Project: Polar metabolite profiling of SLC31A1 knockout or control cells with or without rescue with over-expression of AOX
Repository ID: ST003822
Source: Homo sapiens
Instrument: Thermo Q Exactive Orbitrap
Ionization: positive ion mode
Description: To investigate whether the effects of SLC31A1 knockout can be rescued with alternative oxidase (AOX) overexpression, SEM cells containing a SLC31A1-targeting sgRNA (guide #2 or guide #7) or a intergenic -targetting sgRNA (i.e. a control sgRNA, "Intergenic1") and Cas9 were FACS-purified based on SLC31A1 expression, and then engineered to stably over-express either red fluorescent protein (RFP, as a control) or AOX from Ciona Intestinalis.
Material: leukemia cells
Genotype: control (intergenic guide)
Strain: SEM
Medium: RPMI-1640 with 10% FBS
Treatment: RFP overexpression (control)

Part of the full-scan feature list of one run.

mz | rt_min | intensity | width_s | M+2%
105.033 | 1.63 | 2.8e5 | 15 | -
327.007 | 1.63 | 2.5e5 | 18 | -
352.320 | 1.63 | 2.1e5 | 15 | -
79.840 | 1.63 | 1.8e5 | 12 | -
764.550 | 1.63 | 1.7e5 | 12 | -
783.597 | 1.63 | 1.5e5 | 9 | -
692.517 | 1.63 | 1.5e5 | 12 | -
92.956 | 1.63 | 1.4e5 | 13 | -
88.512 | 1.63 | 1.3e5 | 7 | -
556.301 | 1.63 | 1.3e5 | 12 | -
712.522 | 1.63 | 1.2e5 | 15 | -
424.026 | 1.63 | 1.0e5 | 9 | -
85.842 | 1.63 | 1.0e5 | 13 | -
890.655 | 1.63 | 9.9e4 | 12 | -
82.731 | 1.63 | 8.9e4 | 13 | -
700.521 | 1.63 | 8.9e4 | 9 | -
78.615 | 1.63 | 8.6e4 | 9 | -
90.401 | 1.63 | 8.0e4 | 16 | -
78.174 | 1.66 | 3.5e5 | 9 | -
650.436 | 1.66 | 2.8e5 | 10 | -
277.200 | 1.66 | 2.5e5 | 15 | -
380.330 | 1.66 | 2.3e5 | 13 | -
676.448 | 1.66 | 2.2e5 | 9 | -
329.004 | 1.66 | 2.2e5 | 15 | -
678.464 | 1.66 | 2.2e5 | 16 | -
84.731 | 1.66 | 2.1e5 | 16 | -
387.192 | 1.66 | 2.1e5 | 13 | -
691.540 | 1.66 | 2.0e5 | 15 | -
184.069 | 1.66 | 2.0e5 | 24 | -
294.227 | 1.66 | 1.9e5 | 7 | -
354.248 | 1.66 | 1.8e5 | 6 | -
209.117 | 1.66 | 1.8e5 | 7 | -
82.955 | 1.66 | 1.7e5 | 25 | -
90.290 | 1.66 | 1.6e5 | 19 | -
728.553 | 1.66 | 1.5e5 | 33 | -
825.614 | 1.66 | 1.5e5 | 18 | -
81.618 | 1.66 | 1.4e5 | 18 | -
82.951 | 1.66 | 1.4e5 | 25 | -
662.436 | 1.66 | 1.4e5 | 10 | -
255.123 | 1.66 | 1.3e5 | 12 | -
818.635 | 1.66 | 1.2e5 | 19 | -
554.285 | 1.66 | 1.1e5 | 7 | -
88.624 | 1.66 | 7.8e4 | 13 | -
228.232 | 1.66 | 7.1e4 | 16 | -
239.128 | 1.68 | 3.2e5 | 24 | -
264.159 | 1.68 | 3.0e5 | 9 | -
689.552 | 1.68 | 2.9e5 | 19 | -
293.196 | 1.68 | 2.7e5 | 15 | -
101.060 | 1.68 | 2.6e5 | 28 | -
864.638 | 1.68 | 2.4e5 | 28 | -
209.154 | 1.68 | 2.4e5 | 33 | -
368.263 | 1.68 | 2.3e5 | 13 | -
824.646 | 1.68 | 2.1e5 | 46 | -
729.586 | 1.68 | 2.0e5 | 18 | -
384.294 | 1.68 | 2.0e5 | 9 | -
296.206 | 1.68 | 1.6e5 | 10 | -
310.222 | 1.68 | 1.5e5 | 13 | -
558.316 | 1.68 | 1.3e5 | 10 | -
664.525 | 1.68 | 1.3e5 | 12 | -
308.279 | 1.68 | 1.2e5 | 13 | -
237.112 | 1.68 | 1.0e5 | 18 | -
449.348 | 1.68 | 9.6e4 | 9 | -
190.145 | 1.68 | 9.2e4 | 16 | -
83.067 | 1.68 | 8.9e4 | 28 | -
155.107 | 1.68 | 8.5e4 | 66 | -
137.096 | 1.68 | 8.2e4 | 55 | -
81.729 | 1.68 | 6.1e4 | 10 | -
840.635 | 1.71 | 3.5e5 | 30 | -
229.199 | 1.71 | 3.3e5 | 54 | -
799.632 | 1.71 | 2.6e5 | 34 | -
279.180 | 1.71 | 2.2e5 | 9 | -
87.734 | 1.71 | 2.2e5 | 25 | -
78.285 | 1.71 | 2.1e5 | 15 | -
125.000 | 1.71 | 1.8e5 | 18 | -
550.351 | 1.71 | 1.5e5 | 10 | -
740.553 | 1.71 | 1.4e5 | 19 | -
179.126 | 1.71 | 1.1e5 | 96 | -
213.160 | 1.71 | 9.9e4 | 117 | -
255.159 | 1.71 | 8.6e4 | 13 | -
316.211 | 1.71 | 8.0e4 | 7 | -
358.367 | 1.73 | 2.6e5 | 18 | -
731.601 | 1.73 | 2.3e5 | 33 | -
192.138 | 1.73 | 1.7e5 | 28 | -
572.332 | 1.73 | 1.7e5 | 12 | -
791.618 | 1.76 | 2.9e5 | 49 | -
295.211 | 1.76 | 2.6e5 | 16 | -
811.663 | 1.76 | 2.1e5 | 43 | -
90.177 | 1.76 | 1.9e5 | 9 | -
782.594 | 1.76 | 1.9e5 | 15 | -
482.323 | 1.76 | 1.9e5 | 15 | -
760.634 | 1.76 | 1.8e5 | 22 | -
326.253 | 1.76 | 1.6e5 | 12 | -
123.080 | 1.76 | 1.5e5 | 60 | -
330.336 | 1.76 | 1.5e5 | 10 | -
717.586 | 1.76 | 1.4e5 | 22 | -
79.841 | 1.76 | 1.3e5 | 12 | -
733.582 | 1.76 | 1.2e5 | 10 | -
88.512 | 1.76 | 1.1e5 | 16 | -
92.732 | 1.76 | 1.0e5 | 9 | -
167.107 | 1.76 | 1.0e5 | 30 | -
